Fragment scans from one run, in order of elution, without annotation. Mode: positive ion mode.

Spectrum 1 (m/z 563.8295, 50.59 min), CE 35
444.812:1.000, 514.001:0.224, 544.677:0.574

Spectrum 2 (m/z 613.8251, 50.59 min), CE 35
297.345:0.734, 303.916:0.282, 397.015:0.551, 412.092:0.276, 518.287:0.076, 553.980:0.210, 565.478:0.055, 567.321:0.958, 577.063:0.257, 595.762:1.000

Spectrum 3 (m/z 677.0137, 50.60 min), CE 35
283.333:0.509, 310.179:0.564, 386.235:0.426, 466.200:0.137, 545.325:0.135, 592.924:1.000, 649.380:0.245, 658.892:0.860, 660.876:0.925

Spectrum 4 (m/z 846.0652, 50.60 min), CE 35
492.216:0.810, 673.535:0.792, 710.469:0.461, 720.195:0.755, 817.878:0.608, 827.079:1.000

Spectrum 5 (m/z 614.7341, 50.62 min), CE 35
200.068:0.335, 296.919:0.136, 482.524:0.424, 486.238:0.377, 521.225:0.136, 537.155:0.210, 551.162:0.626, 559.284:0.199, 561.776:0.638, 570.830:0.479, 573.507:0.335, 576.434:0.335, 578.302:1.000, 595.992:0.282, 596.615:0.423, 598.000:0.436

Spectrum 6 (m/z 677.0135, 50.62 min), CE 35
492.998:0.245, 621.702:0.760, 631.209:1.000, 658.023:0.114

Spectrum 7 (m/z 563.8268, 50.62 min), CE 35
459.986:0.081, 473.084:0.160, 497.318:0.134, 513.401:0.679, 515.843:0.133, 525.915:0.076, 528.267:0.139, 529.220:0.128, 531.202:0.439, 543.051:0.172, 545.140:1.000, 546.134:0.195, 551.575:0.501, 553.717:0.123, 558.684:0.145

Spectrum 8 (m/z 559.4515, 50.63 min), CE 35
197.063:0.239, 206.987:1.000, 237.060:0.401, 294.857:0.619, 355.313:0.140, 386.328:0.395, 395.338:0.310, 406.093:0.110, 413.102:0.211, 415.038:0.355, 418.250:0.102, 426.131:0.155, 439.355:0.126, 458.810:0.173, 463.407:0.730, 488.223:0.110, 489.522:0.384, 495.876:0.309, 520.748:0.122, 522.794:0.930, 523.460:0.979, 531.378:0.271, 535.633:0.936, 541.140:0.427, 541.845:0.867

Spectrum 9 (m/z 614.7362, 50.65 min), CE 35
400.208:0.142, 440.950:0.510, 476.524:1.000, 513.192:0.824, 569.086:0.322, 577.568:0.247

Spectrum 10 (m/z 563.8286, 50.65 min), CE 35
511.185:1.000

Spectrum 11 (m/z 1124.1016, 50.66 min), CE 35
618.972:0.775, 686.316:0.572, 889.593:0.564, 916.770:0.064, 931.102:0.304, 992.300:1.000, 1068.928:0.955, 1103.936:0.180, 1106.272:0.101, 1109.427:0.912

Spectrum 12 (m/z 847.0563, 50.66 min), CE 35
470.375:0.133, 774.891:1.000, 815.624:0.754

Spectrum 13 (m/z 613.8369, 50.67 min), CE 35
238.891:0.283, 366.774:0.131, 395.313:0.463, 433.267:0.364, 472.959:0.490, 474.958:0.181, 485.053:0.721, 517.152:1.000, 564.148:0.760, 569.569:0.409, 577.342:0.195, 596.147:0.478, 599.868:0.527

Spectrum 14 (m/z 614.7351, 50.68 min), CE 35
395.147:0.139, 424.428:0.938, 441.221:0.171, 452.951:0.208, 478.684:0.140, 479.410:0.397, 484.383:0.108, 486.058:0.085, 535.405:0.332, 541.672:0.348, 551.457:0.276, 556.892:0.058, 563.407:0.229, 568.535:1.000, 578.042:0.443, 578.988:0.142, 590.735:0.554, 596.129:0.082, 597.201:0.298

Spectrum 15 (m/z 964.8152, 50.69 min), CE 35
308.211:0.965, 767.052:1.000, 947.767:0.712

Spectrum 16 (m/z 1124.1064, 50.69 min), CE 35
680.594:1.000, 779.081:0.521, 976.324:0.235, 1048.323:0.481

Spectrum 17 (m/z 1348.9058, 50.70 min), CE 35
720.184:1.000

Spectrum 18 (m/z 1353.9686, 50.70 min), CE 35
1205.263:1.000

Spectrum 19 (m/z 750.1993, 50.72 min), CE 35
333.402:0.562, 354.290:0.179, 493.290:1.000, 606.803:0.280, 625.670:0.173, 704.897:0.163, 723.546:0.467, 732.170:0.374, 741.013:0.273

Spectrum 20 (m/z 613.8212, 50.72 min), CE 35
295.337:0.285, 357.895:0.101, 440.407:0.142, 462.373:0.100, 497.713:0.070, 582.705:0.416, 587.682:0.271, 593.405:0.457, 594.754:0.654, 595.543:1.000, 602.057:0.869, 606.739:0.516

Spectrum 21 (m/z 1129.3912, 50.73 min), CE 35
511.145:1.000

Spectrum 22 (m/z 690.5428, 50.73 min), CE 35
432.186:0.537, 532.381:0.284, 551.345:0.395, 604.089:0.155, 645.368:0.325, 654.035:0.350, 658.430:0.303, 672.242:1.000

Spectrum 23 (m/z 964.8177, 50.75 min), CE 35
724.667:0.366, 852.557:0.396, 922.844:0.102, 936.533:0.127, 939.343:0.745, 941.216:0.975, 955.419:1.000

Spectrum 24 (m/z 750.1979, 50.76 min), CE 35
529.537:0.998, 579.532:0.942, 713.978:1.000, 732.635:0.959

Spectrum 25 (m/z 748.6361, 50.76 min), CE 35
632.023:0.091, 652.131:0.075, 701.152:0.254, 709.747:0.336, 720.126:0.255, 730.002:0.686, 731.188:0.258, 734.408:0.222, 739.443:1.000

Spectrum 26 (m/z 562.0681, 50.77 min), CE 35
246.323:0.186, 387.876:0.116, 520.705:0.405, 544.339:1.000

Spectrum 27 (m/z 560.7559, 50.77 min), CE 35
266.138:0.151, 293.809:0.087, 327.145:0.065, 345.707:0.058, 358.935:0.155, 380.127:0.058, 420.218:0.119, 432.901:0.045, 454.997:0.337, 476.874:0.066, 501.596:0.461, 506.865:0.103, 515.168:0.133, 517.378:0.067, 523.671:0.081, 536.415:0.264, 542.042:0.209, 543.185:1.000, 544.242:0.066, 545.301:0.091, 552.493:0.189

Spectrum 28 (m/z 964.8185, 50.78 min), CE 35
492.443:0.185, 856.548:1.000

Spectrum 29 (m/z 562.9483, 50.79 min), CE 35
235.927:0.563, 334.263:0.113, 357.408:0.093, 364.076:0.438, 393.237:0.329, 418.654:0.299, 438.923:0.315, 464.447:0.285, 507.997:0.463, 513.991:1.000, 518.522:0.104, 524.381:0.399, 529.946:0.123, 533.146:0.504, 544.289:0.224, 559.519:0.194

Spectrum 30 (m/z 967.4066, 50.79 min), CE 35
627.391:1.000, 753.217:0.318, 802.931:0.148, 865.761:0.142, 898.663:0.250, 910.835:0.399, 930.872:0.477

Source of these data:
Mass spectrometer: LTQ-FT (Thermo Fisher Scientific)
Sample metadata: blank or medium control
Data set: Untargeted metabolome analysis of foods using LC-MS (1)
